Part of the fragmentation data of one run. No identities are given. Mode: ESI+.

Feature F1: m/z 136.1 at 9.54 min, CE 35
**>25%** 89.0	90.0
**5-25%** 117.9	119.0
**<5%** 108.0

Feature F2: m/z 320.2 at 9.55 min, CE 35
**>25%** 107.0	274.1	275.1	291.4	302.1	303.1
**5-25%** 186.2	230.1	231.9	249.3	257.1	259.2	260.1	264.4	276.2	277.3	278.4	279.2	290.3	292.3	305.5	320.4

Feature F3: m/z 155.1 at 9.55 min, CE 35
**>25%** 108.0	138.0
**5-25%** 137.0

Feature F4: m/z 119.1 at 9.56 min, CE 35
**>25%** 75.0	102.0
**5-25%** 59.9	72.0	73.0	90.0	91.1	101.0

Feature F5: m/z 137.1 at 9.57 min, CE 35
**>25%** 89.0	90.0
**5-25%** 81.1	91.1	117.9	119.0	120.0
**<5%** 109.1

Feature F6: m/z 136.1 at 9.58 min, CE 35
**>25%** 88.9	90.0
**5-25%** 117.9	119.0
**<5%** 108.0

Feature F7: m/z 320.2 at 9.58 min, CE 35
**>25%** 107.1	274.2	275.2	291.4	302.3	303.1
**5-25%** 172.6	186.2	208.3	248.1	250.3	263.3	267.0	273.4	276.2	277.2	279.3	292.2	304.3	305.5	311.1	320.5

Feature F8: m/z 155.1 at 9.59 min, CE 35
**>25%** 108.1	138.1
**5-25%** 137.0

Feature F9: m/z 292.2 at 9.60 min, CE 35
**>25%** 274.2	275.1
**5-25%** 107.0	173.3	246.1	277.4
**<5%** 158.2	236.3	250.3	264.1

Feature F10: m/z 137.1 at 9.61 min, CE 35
**>25%** 89.0	90.1
**5-25%** 81.1	91.0	95.1	109.1	117.9	118.9	119.9
**<5%** 108.0

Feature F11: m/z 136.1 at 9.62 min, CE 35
**>25%** 89.0	90.0
**5-25%** 108.1	117.9	119.0

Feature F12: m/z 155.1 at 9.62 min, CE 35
**>25%** 108.0	138.1
**5-25%** 137.2

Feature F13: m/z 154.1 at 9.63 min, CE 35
**>25%** 107.0	137.1
**5-25%** 108.0	136.1

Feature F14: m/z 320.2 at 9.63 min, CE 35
**>25%** 107.1	273.9	275.1	302.1	303.1	320.2
**5-25%** 186.1	221.0	250.4	257.0	259.0	266.5	270.2	276.3	277.1	278.4	279.0	284.2	291.5	292.3	304.3	305.4

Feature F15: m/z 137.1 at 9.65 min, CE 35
**>25%** 89.1	90.0
**5-25%** 81.1	91.0	95.1	109.1	118.0	119.0	120.1
**<5%** 108.0

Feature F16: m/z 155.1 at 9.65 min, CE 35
**>25%** 108.0	138.1
**5-25%** 137.1

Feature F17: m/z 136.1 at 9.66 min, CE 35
**>25%** 89.0	90.0
**5-25%** 117.9	119.0
**<5%** 108.0

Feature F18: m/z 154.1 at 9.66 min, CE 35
**>25%** 107.1	137.0
**5-25%** 108.1	136.2

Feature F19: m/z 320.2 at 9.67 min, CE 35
**>25%** 107.0	273.9	275.2	278.8	302.3	303.1	305.4	320.4
**5-25%** 137.1	169.2	184.1	186.2	208.2	238.6	251.5	257.1	270.2	273.0	276.1	277.2	291.2	292.2

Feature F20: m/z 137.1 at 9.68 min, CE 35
**>25%** 89.0	90.0
**5-25%** 81.0	91.0	95.0	109.1	118.0	118.9	120.1
**<5%** 108.0

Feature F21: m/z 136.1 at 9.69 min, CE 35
**>25%** 89.0	90.0
**5-25%** 117.9	119.0
**<5%** 108.0

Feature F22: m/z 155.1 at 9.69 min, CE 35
**>25%** 108.0	138.1
**5-25%** 137.0
**<5%** 109.1

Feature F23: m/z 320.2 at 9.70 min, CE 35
**>25%** 107.1	274.1	275.1	278.3	302.4	303.3
**5-25%** 169.0	186.2	235.2	243.2	264.2	276.2	277.3	279.1	290.4	291.2	291.8	292.7	300.0	301.5	305.3	320.3

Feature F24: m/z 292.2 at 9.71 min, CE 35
**>25%** 274.5	275.1
**5-25%** 107.0	158.1	173.1	246.0	263.2	264.1	277.2

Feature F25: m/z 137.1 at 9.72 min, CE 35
**>25%** 89.0	90.0
**5-25%** 81.1	91.0	117.9	118.9	120.0
**<5%** 95.1

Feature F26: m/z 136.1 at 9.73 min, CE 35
**>25%** 89.0	90.0
**5-25%** 117.9	119.0
**<5%** 108.1

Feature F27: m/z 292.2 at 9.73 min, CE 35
**>25%** 274.3	275.2
**5-25%** 107.0	158.2	173.1	246.0	263.4
**<5%** 250.3	277.3	292.2

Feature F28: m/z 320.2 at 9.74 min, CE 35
**>25%** 107.0	186.1	274.1	275.2	291.3	302.2	303.2
**5-25%** 136.1	167.1	243.2	248.1	249.3	257.3	261.3	276.1	277.2	279.1	284.2	290.3	292.2	299.9	320.1

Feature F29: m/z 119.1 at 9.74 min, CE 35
**>25%** 102.0
**5-25%** 60.0	72.0	74.9	90.1	101.1
**<5%** 91.1

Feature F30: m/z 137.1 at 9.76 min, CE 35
**>25%** 89.0	90.0
**5-25%** 81.0	91.0	95.0	117.9	119.0	120.0
**<5%** 109.0

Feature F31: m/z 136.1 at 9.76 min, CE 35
**>25%** 89.0	90.0
**5-25%** 117.9	119.0
**<5%** 107.9

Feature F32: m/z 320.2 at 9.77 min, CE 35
**>25%** 107.0	186.1	274.0	275.1	279.1	291.4	302.3	303.3	305.4
**5-25%** 167.0	169.1	222.2	235.2	250.5	257.0	264.2	266.5	276.3	277.3	278.2	292.2	320.3

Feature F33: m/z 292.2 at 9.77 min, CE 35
**>25%** 274.9
**5-25%** 107.0	158.1	173.2	246.0
**<5%** 250.2	263.2	277.4

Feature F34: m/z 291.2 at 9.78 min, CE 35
**>25%** 172.1	273.4	274.2
**5-25%** 107.0	157.1	158.1	245.1	249.3
**<5%** 277.1

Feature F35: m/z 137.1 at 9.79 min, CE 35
**>25%** 89.0	90.0
**5-25%** 81.0	117.9	118.9	120.1
**<5%** 91.1	95.1

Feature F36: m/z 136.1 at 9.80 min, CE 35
**>25%** 89.0	90.0
**5-25%** 117.9	119.1
**<5%** 108.0

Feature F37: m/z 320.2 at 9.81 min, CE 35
**>25%** 107.0	274.2	275.1	279.0	291.9	302.2	303.1	305.3	320.3
**5-25%** 135.9	186.1	221.6	235.1	250.3	257.2	273.0	276.1	277.4	278.3	284.2	291.0	297.0

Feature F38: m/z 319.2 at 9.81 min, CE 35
**>25%** 107.0	273.3	274.2	301.1
**5-25%** 169.0	185.3	186.2	227.2	242.0	243.1	257.2	259.2	263.4	269.1	275.2	276.3	277.8	289.9	291.2	295.8	298.2	302.0

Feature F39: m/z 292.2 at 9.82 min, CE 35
**>25%** 275.2
**5-25%** 107.1	158.2	173.2	246.1	250.3	263.4	264.4	274.4	277.3
**<5%** 251.1

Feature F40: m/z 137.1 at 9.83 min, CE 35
**>25%** 89.0	90.0
**5-25%** 81.0	91.1	95.0	117.9	119.0	120.1

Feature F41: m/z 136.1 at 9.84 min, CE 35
**>25%** 89.0	90.0
**5-25%** 117.9	119.0
**<5%** 108.0

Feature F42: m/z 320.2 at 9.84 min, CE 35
**>25%** 107.1	274.0	275.0	302.1	303.1	320.4
**5-25%** 135.4	136.2	186.1	207.7	239.2	250.3	256.9	259.2	263.4	270.4	276.0	278.0	279.1	292.3	300.1	305.2

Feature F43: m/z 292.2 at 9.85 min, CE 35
**>25%** 275.0
**5-25%** 107.1	158.2	173.1	246.0	250.3	274.0	277.4
**<5%** 236.0	264.3

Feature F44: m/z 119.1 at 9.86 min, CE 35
**>25%** 101.9
**5-25%** 72.1	73.1	74.9	90.0	101.1
**<5%** 91.0

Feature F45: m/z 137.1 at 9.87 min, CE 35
**>25%** 89.0	90.0
**5-25%** 81.1	91.0	95.0	117.8	119.0	120.0

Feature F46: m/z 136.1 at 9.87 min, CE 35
**>25%** 89.0	90.0
**5-25%** 108.0	117.9	119.1

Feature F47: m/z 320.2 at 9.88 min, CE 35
**>25%** 107.1	257.1	273.9	275.1	302.2	303.2	304.9	320.5
**5-25%** 206.2	236.1	261.4	264.3	270.3	276.3	279.1	284.1	290.0	291.3	292.1	301.6	309.7	319.9

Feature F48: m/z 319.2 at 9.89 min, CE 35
**>25%** 107.1	273.1	274.1	277.7	301.1	302.1
**5-25%** 169.3	185.1	213.2	220.3	249.3	255.8	259.1	269.4	275.2	276.2	290.3	291.2	299.0	305.3	311.2	319.3

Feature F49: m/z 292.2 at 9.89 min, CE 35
**>25%** 274.3	275.1
**5-25%** 107.0	158.1	173.1	246.0	247.1	250.3	263.4	264.2
**<5%** 277.2

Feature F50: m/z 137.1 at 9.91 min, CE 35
**>25%** 89.1	90.0
**5-25%** 81.1	91.1	94.9	117.9	118.9	120.0
**<5%** 109.1

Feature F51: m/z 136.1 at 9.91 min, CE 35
**>25%** 89.0	90.0
**5-25%** 117.9	119.1
**<5%** 108.0

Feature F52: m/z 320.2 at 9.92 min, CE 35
**>25%** 107.0	186.1	274.2	275.1	302.3	303.1	305.3
**5-25%** 136.1	257.1	263.3	264.2	270.2	273.1	276.3	277.3	278.4	279.2	288.7	291.2	292.0	301.4	320.1

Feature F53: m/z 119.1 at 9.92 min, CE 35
**>25%** 102.0
**5-25%** 71.9	73.1	75.0	90.1	100.9
**<5%** 60.0	91.1

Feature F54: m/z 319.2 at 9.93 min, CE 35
**>25%** 107.0	273.2	274.1	301.1	302.2
**5-25%** 119.2	161.2	213.1	215.1	225.3	256.1	259.4	264.3	269.4	272.1	275.2	289.3	290.6	291.3	299.0	305.4	319.2

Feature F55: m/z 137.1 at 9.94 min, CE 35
**>25%** 89.1	90.0
**5-25%** 81.1	91.0	95.1	117.9	119.0	120.0

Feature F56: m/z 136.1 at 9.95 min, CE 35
**>25%** 89.0	90.0
**5-25%** 117.9	119.0
**<5%** 108.0

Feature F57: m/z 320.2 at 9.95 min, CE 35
**>25%** 107.0	273.8	275.1	279.1	302.2	303.1	320.1
**5-25%** 136.2	186.0	247.9	250.2	257.2	260.4	263.4	264.2	276.3	277.2	284.1	290.2	291.3	292.2	305.5

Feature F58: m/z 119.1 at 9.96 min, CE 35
**>25%** 74.9	102.0
**5-25%** 72.0	90.0	91.0	101.0
**<5%** 73.0

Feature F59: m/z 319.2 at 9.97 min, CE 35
**>25%** 107.1	273.2	274.1	301.1	302.1
**5-25%** 191.1	213.2	221.3	227.1	241.4	255.5	256.2	272.1	277.4	283.0	288.1	289.3	290.1	291.2	304.2	305.3	319.2

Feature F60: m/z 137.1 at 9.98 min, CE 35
**>25%** 89.0	90.0
**5-25%** 81.0	91.1	95.0	117.8	119.0	120.1
**<5%** 109.0

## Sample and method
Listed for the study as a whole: Medicago truncatula, blank sample
MS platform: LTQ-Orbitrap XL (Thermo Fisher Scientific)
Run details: cultivar: Jemalong A17; treatment: 13C-labeled; tissue: shoot
Study: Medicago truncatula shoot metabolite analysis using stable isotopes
